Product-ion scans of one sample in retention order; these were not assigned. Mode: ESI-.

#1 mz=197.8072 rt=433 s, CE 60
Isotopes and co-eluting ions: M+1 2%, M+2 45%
(61.9867, 2)
(92.9550, 2)
(100.9625, 2)
(160.8409, 35)
(162.8380, 100)

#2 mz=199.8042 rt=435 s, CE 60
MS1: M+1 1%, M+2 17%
(61.9868, 9)
(66.9645, 4)
(89.0256, 4)
(99.9241, 6)
(162.8381, 94)
(164.8352, 100)

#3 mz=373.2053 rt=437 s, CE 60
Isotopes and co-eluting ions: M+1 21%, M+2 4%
(79.9560, 100)

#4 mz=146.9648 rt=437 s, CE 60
(58.9575, 7)
(61.9869, 100)
(87.9238, 14)
(103.9189, 1)
(105.9346, 1)
(123.9450, 2)

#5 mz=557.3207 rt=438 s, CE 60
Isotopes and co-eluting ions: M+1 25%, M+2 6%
(61.9869, 100)
(81.0258, 2)
(130.0968, 2)
(477.4612, 2)

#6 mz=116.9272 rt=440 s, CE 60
(99.9244, 100)
(100.9245, 12)
(116.9272, 15)

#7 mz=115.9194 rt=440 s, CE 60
(97.9299, 2)
(99.9244, 100)
(100.9245, 3)
(115.9194, 9)

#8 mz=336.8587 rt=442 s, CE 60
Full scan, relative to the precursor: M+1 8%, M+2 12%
(54.9228, 54)
(55.0373, 46)
(74.0173, 47)
(75.9880, 47)
(87.9237, 100)
(99.0193, 51)
(102.9480, 86)
(117.8615, 55)
(143.0161, 59)
(193.0507, 49)
(219.1006, 57)
(235.1451, 51)
(271.2989, 53)
(316.3630, 57)

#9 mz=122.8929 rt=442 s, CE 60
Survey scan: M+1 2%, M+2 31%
(53.8716, 89)
(57.4267, 78)
(61.9865, 100)
(71.9331, 81)
(76.3472, 86)
(77.4891, 83)
(80.6298, 91)
(82.3387, 85)

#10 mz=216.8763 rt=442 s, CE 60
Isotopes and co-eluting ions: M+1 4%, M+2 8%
(61.9870, 100)
(63.9685, 5)
(88.1196, 5)
(99.9243, 11)
(124.8897, 94)
(173.9467, 5)
(180.0627, 5)

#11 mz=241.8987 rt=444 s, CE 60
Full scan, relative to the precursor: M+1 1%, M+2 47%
(61.9869, 20)
(103.9188, 100)

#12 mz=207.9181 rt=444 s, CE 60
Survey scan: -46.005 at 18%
(52.5633, 7)
(52.8532, 6)
(55.9210, 7)
(56.7663, 8)
(61.9870, 100)
(87.6439, 7)
(92.3412, 39)
(127.8686, 9)
(146.4464, 7)
(159.7151, 7)

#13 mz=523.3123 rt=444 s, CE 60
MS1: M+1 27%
(61.9866, 43)
(78.0026, 50)
(78.9576, 100)
(89.0727, 41)
(258.9832, 45)
(268.8000, 45)
(510.7501, 52)
(521.0958, 49)

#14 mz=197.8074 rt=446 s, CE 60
(61.9869, 17)
(97.9883, 2)
(103.9192, 2)
(104.9190, 2)
(160.8407, 32)
(162.8381, 100)

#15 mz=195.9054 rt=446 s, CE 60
(61.9869, 19)
(65.0731, 1)
(103.9189, 100)
(156.9508, 1)
(160.8411, 63)

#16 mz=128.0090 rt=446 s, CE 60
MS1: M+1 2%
(72.4629, 93)
(77.7911, 100)
(84.4464, 87)
(87.2113, 98)
(88.0243, 92)
(89.7176, 97)
(90.5048, 85)

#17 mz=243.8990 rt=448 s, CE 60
(61.9869, 100)
(89.9243, 2)
(103.9186, 1)

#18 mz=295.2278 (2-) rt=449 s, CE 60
(54.6482, 12)
(60.9559, 12)
(85.2232, 13)
(92.3440, 16)
(116.5722, 15)
(134.8933, 100)
(211.9824, 13)
(430.7950, 14)

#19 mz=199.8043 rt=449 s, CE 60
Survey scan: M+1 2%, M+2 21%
(61.9868, 11)
(99.9245, 9)
(127.1586, 4)
(150.0161, 5)
(162.8379, 100)
(164.8349, 80)

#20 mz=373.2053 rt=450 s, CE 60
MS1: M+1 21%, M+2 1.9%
(75.1512, 1)
(77.5632, 1)
(79.9560, 100)
(80.3122, 2)
(82.7925, 1)
(92.3438, 3)
(94.7589, 1)
(98.1823, 2)
(111.7864, 1)
(114.5719, 1)
(115.4328, 1)
(130.1085, 1)
(145.7993, 1)
(187.0027, 2)

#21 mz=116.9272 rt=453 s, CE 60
(99.9244, 100)
(100.9244, 12)
(116.9272, 14)

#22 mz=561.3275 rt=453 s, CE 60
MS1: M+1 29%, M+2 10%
(98.0661, 72)
(280.2125, 67)
(446.7782, 68)
(521.0090, 100)

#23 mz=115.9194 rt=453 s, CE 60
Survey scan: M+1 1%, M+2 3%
(97.9298, 1)
(99.9244, 100)
(100.9245, 4)
(115.9194, 10)

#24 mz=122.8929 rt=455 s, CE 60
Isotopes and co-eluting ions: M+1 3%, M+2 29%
(63.2716, 87)
(63.3909, 94)
(64.9570, 100)
(111.8144, 96)

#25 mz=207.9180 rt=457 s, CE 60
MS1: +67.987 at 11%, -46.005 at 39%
(51.3479, 6)
(52.5742, 5)
(57.1937, 6)
(59.5954, 6)
(61.9869, 100)
(66.9299, 6)
(77.3682, 6)
(83.8165, 6)
(92.3436, 10)
(127.8687, 10)
(195.5543, 8)

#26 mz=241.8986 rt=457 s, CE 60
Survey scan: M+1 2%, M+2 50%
(61.9869, 23)
(103.9189, 100)
(104.9194, 1)

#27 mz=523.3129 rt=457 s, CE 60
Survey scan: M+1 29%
(78.9573, 77)
(92.3407, 74)
(115.4425, 74)
(175.3584, 92)
(480.4694, 100)

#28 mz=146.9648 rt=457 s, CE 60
(58.9574, 3)
(61.9870, 100)
(87.9239, 8)
(123.9446, 1)

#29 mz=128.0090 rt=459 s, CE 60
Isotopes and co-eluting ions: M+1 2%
(63.7317, 43)
(91.1810, 65)
(92.3426, 100)
(116.7630, 58)

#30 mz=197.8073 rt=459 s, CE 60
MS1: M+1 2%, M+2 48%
(61.9869, 10)
(70.0466, 1)
(81.9081, 1)
(103.9184, 1)
(104.9181, 1)
(156.9636, 2)
(160.8410, 43)
(161.8419, 2)
(162.8380, 100)
(163.8377, 2)
(165.1924, 1)

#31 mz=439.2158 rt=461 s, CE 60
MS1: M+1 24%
(79.9560, 100)
(95.9509, 77)
(96.9585, 34)
(137.1830, 9)
(197.0550, 7)
(210.0867, 7)
(247.1639, 8)
(250.0030, 7)
(287.9311, 8)
(354.3921, 9)

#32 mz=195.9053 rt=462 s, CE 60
(61.9869, 6)
(103.9188, 26)
(104.0342, 1)
(115.8778, 1)
(158.8457, 1)
(160.8411, 100)

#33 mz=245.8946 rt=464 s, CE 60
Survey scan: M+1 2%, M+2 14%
(56.9079, 2)
(61.9869, 100)
(92.3427, 3)
(114.0100, 2)
(197.7127, 2)

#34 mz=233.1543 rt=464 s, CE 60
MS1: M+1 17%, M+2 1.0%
(64.9993, 27)
(72.8992, 23)
(88.9167, 23)
(233.1552, 100)

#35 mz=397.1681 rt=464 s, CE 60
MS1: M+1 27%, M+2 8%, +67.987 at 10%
(66.9437, 18)
(68.0979, 16)
(72.9236, 20)
(92.0496, 19)
(99.9244, 100)
(116.9272, 85)
(120.9070, 24)
(148.1908, 19)

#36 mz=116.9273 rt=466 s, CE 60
(99.9244, 100)
(100.9244, 11)
(116.9271, 14)

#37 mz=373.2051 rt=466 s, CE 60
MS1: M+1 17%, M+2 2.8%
(61.8948, 4)
(79.9560, 100)
(113.9111, 4)
(135.0436, 5)
(144.8742, 4)
(149.0599, 5)
(232.7599, 4)
(329.8171, 4)
(346.0574, 4)

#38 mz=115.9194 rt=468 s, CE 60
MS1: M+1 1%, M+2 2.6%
(97.9301, 1)
(99.9244, 100)
(100.9246, 3)
(115.9195, 9)

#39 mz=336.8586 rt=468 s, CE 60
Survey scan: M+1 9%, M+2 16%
(53.8600, 77)
(67.1785, 71)
(87.1802, 98)
(92.3421, 100)
(102.4493, 96)
(112.8438, 97)
(202.7150, 86)
(207.3419, 92)

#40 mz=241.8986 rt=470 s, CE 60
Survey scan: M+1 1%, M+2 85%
(61.9869, 21)
(103.9189, 100)
(104.9195, 1)

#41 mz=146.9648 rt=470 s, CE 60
(58.9574, 3)
(61.9869, 100)
(87.9239, 10)

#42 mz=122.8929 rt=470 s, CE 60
(52.0513, 63)
(56.9379, 65)
(61.8018, 66)
(71.0576, 85)
(81.3678, 100)
(82.7907, 78)
(89.6575, 81)

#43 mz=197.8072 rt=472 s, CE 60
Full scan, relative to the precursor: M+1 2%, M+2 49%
(57.9098, 2)
(61.9869, 18)
(103.9185, 3)
(104.9194, 3)
(153.1476, 3)
(160.8409, 37)
(161.8409, 3)
(162.8380, 100)
(187.0190, 3)

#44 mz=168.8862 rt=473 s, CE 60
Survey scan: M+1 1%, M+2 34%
(54.3594, 17)
(59.3834, 19)
(61.9869, 100)
(65.5834, 20)
(68.2618, 23)
(122.8928, 52)
(158.6487, 24)

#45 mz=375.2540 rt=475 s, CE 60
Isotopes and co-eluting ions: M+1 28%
(61.9870, 45)
(65.0094, 35)
(79.9560, 100)
(81.0332, 54)
(105.9725, 41)
(113.0896, 43)
(315.7169, 42)
(351.2104, 39)

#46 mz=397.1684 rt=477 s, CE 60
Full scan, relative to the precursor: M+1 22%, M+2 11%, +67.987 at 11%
(55.9595, 10)
(73.9070, 10)
(99.9246, 100)
(115.9196, 22)
(116.9272, 74)
(124.8905, 13)
(230.0930, 11)
(348.3380, 11)

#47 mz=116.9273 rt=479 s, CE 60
(99.9244, 100)
(100.9245, 11)
(116.9271, 13)

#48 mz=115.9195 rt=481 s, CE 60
(97.9300, 1)
(99.9244, 100)
(100.9245, 3)
(115.9194, 9)

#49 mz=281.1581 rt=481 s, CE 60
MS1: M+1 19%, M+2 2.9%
(57.2596, 73)
(69.1863, 84)
(69.6410, 83)
(78.8589, 85)
(81.1105, 100)
(90.7405, 85)
(98.1893, 99)
(134.5967, 89)
(137.2149, 98)
(137.9072, 83)

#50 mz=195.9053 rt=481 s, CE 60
(54.9851, 2)
(61.9869, 3)
(93.0825, 2)
(103.9191, 19)
(160.8411, 100)

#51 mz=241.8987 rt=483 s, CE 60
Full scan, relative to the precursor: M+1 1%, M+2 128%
(61.9869, 20)
(103.9188, 100)
(104.9190, 2)
(115.9199, 1)
(211.1656, 1)
(233.1644, 1)

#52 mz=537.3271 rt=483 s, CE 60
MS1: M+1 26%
(79.9144, 48)
(79.9560, 77)
(95.9507, 100)
(252.7731, 54)
(374.6564, 52)

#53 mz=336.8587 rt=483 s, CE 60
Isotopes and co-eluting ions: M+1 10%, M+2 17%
(56.6891, 69)
(74.2792, 100)
(77.9617, 80)
(98.4276, 76)
(122.1870, 79)
(128.7014, 81)
(129.5096, 85)
(130.3142, 82)
(144.5785, 78)
(150.3759, 85)
(161.7608, 91)
(224.8417, 82)

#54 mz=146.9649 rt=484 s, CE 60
(58.9574, 3)
(61.9869, 100)
(87.9237, 6)

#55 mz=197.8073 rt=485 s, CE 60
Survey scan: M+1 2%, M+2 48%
(61.9869, 16)
(157.9621, 2)
(160.8409, 39)
(162.8380, 100)

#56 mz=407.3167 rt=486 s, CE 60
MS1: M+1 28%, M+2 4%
(61.0631, 94)
(66.9685, 77)
(177.0817, 90)
(215.9058, 100)

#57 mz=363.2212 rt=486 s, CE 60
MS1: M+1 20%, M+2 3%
(50.9193, 2)
(60.0732, 1)
(79.9559, 38)
(95.9508, 10)
(96.9587, 100)
(99.9246, 2)
(104.1299, 2)
(183.0884, 2)
(201.1937, 2)

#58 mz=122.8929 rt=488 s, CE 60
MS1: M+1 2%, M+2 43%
(61.8189, 100)
(61.9060, 90)
(75.0058, 93)
(78.1008, 90)
(87.5754, 94)

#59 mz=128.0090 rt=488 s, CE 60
(70.1368, 86)
(70.9420, 77)
(81.3077, 100)
(93.8995, 85)

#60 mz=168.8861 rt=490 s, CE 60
(61.9869, 100)
(92.3438, 16)
(120.5137, 13)
(120.8629, 17)
(121.2699, 13)
(122.8932, 74)
(157.2908, 13)

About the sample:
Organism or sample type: Rattus norvegicus
Instrument: Thermo Q Exactive Orbitrap
Sample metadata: treatment: normal saline (CCl4 model control); health: CCl4-induced liver fibrosis; material: feces; time: 2 weeks; sample source: normal saline
Title: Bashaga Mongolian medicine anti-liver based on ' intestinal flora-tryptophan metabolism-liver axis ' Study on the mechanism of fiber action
